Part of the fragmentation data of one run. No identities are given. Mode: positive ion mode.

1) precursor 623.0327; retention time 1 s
623.033: 99, 558.020: 35, 541.010: 10, 540.007: 100, 477.991: 47, 475.994: 23, 457.982: 7, 455.987: 24, 415.969: 13, 413.979: 17, 393.970: 23, 353.954: 7, 351.959: 11, 333.952: 6, 331.951: 11, 329.959: 6, 289.944: 8, 269.934: 6

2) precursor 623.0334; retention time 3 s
623.032: 92, 558.020: 34, 541.010: 12, 540.006: 100, 477.992: 38, 475.995: 19, 457.981: 6, 455.986: 17, 415.969: 11, 413.975: 12, 393.970: 20, 391.977: 5, 373.961: 5, 351.961: 7, 331.955: 9, 329.957: 6, 289.946: 7, 269.934: 5

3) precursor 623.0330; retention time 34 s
623.033: 81, 558.019: 34, 541.011: 10, 540.008: 100, 477.988: 38, 475.995: 22, 457.982: 8, 455.989: 24, 416.960: 6, 415.972: 10, 413.978: 15, 393.968: 25, 353.955: 6, 351.961: 10, 333.945: 6, 331.954: 15, 291.938: 6, 289.940: 8

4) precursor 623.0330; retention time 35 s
623.032: 93, 558.017: 33, 541.007: 11, 540.006: 100, 478.986: 6, 477.990: 45, 475.991: 20, 457.980: 8, 455.991: 19, 415.969: 16, 413.976: 17, 393.970: 26, 351.963: 7, 333.949: 6, 331.951: 14, 291.938: 7, 289.943: 7, 287.951: 7

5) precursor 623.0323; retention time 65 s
623.032: 100, 559.020: 5, 558.016: 32, 541.010: 13, 540.006: 98, 477.987: 37, 475.996: 23, 457.976: 8, 455.988: 22, 415.970: 12, 413.978: 17, 393.970: 21, 353.960: 5, 351.959: 11, 333.943: 6, 331.953: 13, 329.958: 5, 289.943: 7

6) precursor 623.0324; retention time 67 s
623.034: 86, 558.018: 31, 541.011: 11, 540.006: 100, 478.989: 7, 477.989: 36, 475.993: 25, 457.976: 5, 455.987: 17, 415.973: 14, 413.977: 19, 393.970: 22, 353.955: 5, 351.956: 10, 331.953: 12, 290.924: 5, 289.945: 7, 287.945: 6

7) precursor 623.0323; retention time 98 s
623.031: 92, 558.015: 35, 541.007: 11, 540.006: 100, 478.977: 6, 477.988: 43, 475.992: 25, 457.976: 6, 455.986: 20, 415.971: 16, 413.977: 14, 395.967: 6, 393.970: 20, 351.965: 9, 331.951: 10, 329.961: 6, 290.927: 9, 289.942: 7

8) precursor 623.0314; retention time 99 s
623.032: 97, 559.016: 6, 558.016: 36, 541.005: 12, 540.004: 100, 478.983: 6, 477.988: 37, 475.991: 21, 457.981: 5, 455.987: 17, 415.971: 20, 413.978: 15, 395.964: 5, 393.970: 21, 351.961: 10, 331.954: 10, 290.925: 6, 289.941: 6

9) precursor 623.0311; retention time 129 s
623.033: 90, 558.017: 28, 541.010: 9, 540.006: 100, 478.986: 6, 477.988: 36, 475.993: 23, 457.988: 6, 455.988: 25, 415.974: 14, 413.975: 16, 393.969: 24, 353.958: 5, 351.960: 8, 331.955: 13, 290.930: 5, 289.946: 8, 204.974: 5

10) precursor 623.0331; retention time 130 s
623.034: 80, 559.018: 6, 558.018: 28, 541.013: 13, 540.006: 100, 478.980: 6, 477.991: 42, 475.991: 20, 457.986: 6, 455.990: 21, 415.974: 13, 413.976: 12, 393.970: 24, 351.959: 8, 333.948: 4, 331.956: 12, 289.944: 6, 245.937: 4

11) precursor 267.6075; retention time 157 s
257.028: 3, 253.063: 3, 248.048: 4, 247.048: 31, 246.045: 14, 245.046: 100, 245.005: 11, 244.041: 26, 230.044: 5, 218.044: 3, 217.051: 3, 216.044: 11, 212.151: 4, 210.077: 3, 200.102: 5, 167.024: 6, 129.026: 3, 127.028: 4

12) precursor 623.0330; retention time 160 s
623.033: 90, 558.017: 35, 541.009: 9, 540.005: 100, 477.986: 39, 475.994: 25, 457.989: 7, 455.983: 19, 415.974: 16, 413.975: 18, 393.969: 28, 351.955: 7, 331.952: 16, 329.959: 6, 291.944: 6, 290.931: 6, 289.943: 12, 287.943: 6

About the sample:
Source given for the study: animalia
Acquired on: maXis
Preparation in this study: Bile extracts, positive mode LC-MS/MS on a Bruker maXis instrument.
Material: bile
Method: positive mode LC-MS/MS, maXis
Dataset: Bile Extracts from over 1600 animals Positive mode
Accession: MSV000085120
